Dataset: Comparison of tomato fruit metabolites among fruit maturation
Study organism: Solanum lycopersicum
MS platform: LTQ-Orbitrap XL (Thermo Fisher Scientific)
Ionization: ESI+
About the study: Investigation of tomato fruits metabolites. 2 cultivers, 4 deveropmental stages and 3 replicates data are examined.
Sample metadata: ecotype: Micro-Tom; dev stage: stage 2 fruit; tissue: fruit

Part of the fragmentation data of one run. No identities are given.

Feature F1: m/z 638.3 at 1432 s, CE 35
475.9(999);
578.2(64);
620.1(23);
638.2(20)

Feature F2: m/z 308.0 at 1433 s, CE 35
307.7(999);
265.8(21)

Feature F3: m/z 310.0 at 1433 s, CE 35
309.7(999);
267.7(24);
291.9(7)

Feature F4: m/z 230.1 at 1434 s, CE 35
229.7(999);
211.7(55);
193.9(19);
181.7(13);
212.8(7);
151.8(1);
200.9(1)

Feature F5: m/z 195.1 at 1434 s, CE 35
194.8(999)

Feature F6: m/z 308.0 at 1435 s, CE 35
307.7(999);
265.7(24);
289.9(6)

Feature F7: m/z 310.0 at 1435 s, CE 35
309.7(999);
267.6(27)

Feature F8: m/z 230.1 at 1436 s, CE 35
229.8(999);
211.7(54);
193.9(18);
181.8(14);
212.8(11)

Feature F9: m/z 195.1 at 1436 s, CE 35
194.8(999)

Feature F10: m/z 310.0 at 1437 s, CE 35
309.8(999);
267.7(24);
291.8(6)

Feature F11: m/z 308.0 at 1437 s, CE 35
307.7(999);
265.7(24);
289.9(9);
279.8(5)

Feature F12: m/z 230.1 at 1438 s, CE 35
229.7(999);
211.8(59);
193.8(17);
181.8(16);
212.8(5)

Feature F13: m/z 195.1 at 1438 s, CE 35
194.8(999)

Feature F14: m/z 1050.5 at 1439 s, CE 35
1050.3(999);
594.2(711);
432.1(655);
1032.3(267);
1033.3(185);
918.3(174);
595.2(165);
888.3(153);
433.1(129);
414.1(126)

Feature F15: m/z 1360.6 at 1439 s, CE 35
413.1(999);
575.1(899);
1324.9(646);
1031.3(528);
1163.0(464);
869.1(398);
707.1(319);
737.1(282);
899.2(235);
1030.6(206)

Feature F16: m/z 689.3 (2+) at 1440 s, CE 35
904.9(999);
903.8(893);
395.1(750);
294.8(582);
518.4(479);
643.6(421);
456.3(393);
800.7(376);
670.9(367);
671.6(274)

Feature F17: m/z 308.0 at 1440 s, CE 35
307.7(999);
265.7(25);
289.9(7)

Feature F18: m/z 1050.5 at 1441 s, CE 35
1050.4(999);
594.2(742);
432.1(683);
1032.3(322);
918.3(189);
1033.3(178);
595.2(163);
433.2(136);
888.3(135);
414.2(98)

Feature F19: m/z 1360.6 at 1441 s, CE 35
413.0(999);
575.1(906);
1031.1(778);
1325.0(630);
869.0(469);
1163.1(436);
707.1(371);
737.1(282);
899.3(217);
1162.4(207)

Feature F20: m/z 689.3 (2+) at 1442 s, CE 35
689.0(999);
904.9(736);
903.9(653);
456.5(467);
742.3(326);
672.1(321);
653.2(233);
1166.0(211);
395.0(175);
666.7(157)

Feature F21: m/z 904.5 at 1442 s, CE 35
575.1(999);
868.9(194);
707.2(73);
737.1(51);
868.2(51);
580.1(31);
579.1(24);
742.0(23);
413.1(21)

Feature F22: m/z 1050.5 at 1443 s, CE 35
1050.3(999);
594.2(715);
432.1(629);
1032.3(257);
888.2(179);
595.2(173);
1033.3(167);
918.3(157);
433.1(124);
414.1(107)

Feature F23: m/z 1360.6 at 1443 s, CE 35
413.0(999);
575.0(876);
1031.1(702);
1325.0(656);
1163.1(638);
706.9(476);
869.1(388);
737.2(311);
899.2(267);
1192.7(217)

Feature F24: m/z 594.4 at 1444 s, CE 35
594.2(999);
576.2(57);
577.3(35)

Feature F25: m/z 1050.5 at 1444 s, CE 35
595.2(999);
433.1(855);
432.1(733);
1033.4(632);
594.2(559);
919.3(414);
889.3(250);
1034.3(213);
415.1(144);
414.2(105)

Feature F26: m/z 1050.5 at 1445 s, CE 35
1050.3(999);
432.1(771);
594.2(759);
1032.3(337);
918.3(204);
1033.3(182);
595.2(174);
414.1(153);
888.3(142);
433.1(126)

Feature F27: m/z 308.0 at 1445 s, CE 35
307.7(999);
265.7(26);
289.9(7);
290.7(6);
279.7(5)

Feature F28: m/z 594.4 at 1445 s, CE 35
594.1(999);
576.2(57);
577.2(34)

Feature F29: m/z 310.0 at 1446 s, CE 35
309.7(999);
267.7(29);
291.8(6)

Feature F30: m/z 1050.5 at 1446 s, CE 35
1050.3(999);
594.2(699);
432.1(685);
1032.3(325);
918.3(192);
1033.3(189);
888.3(160);
433.2(134);
595.2(132);
414.1(115)
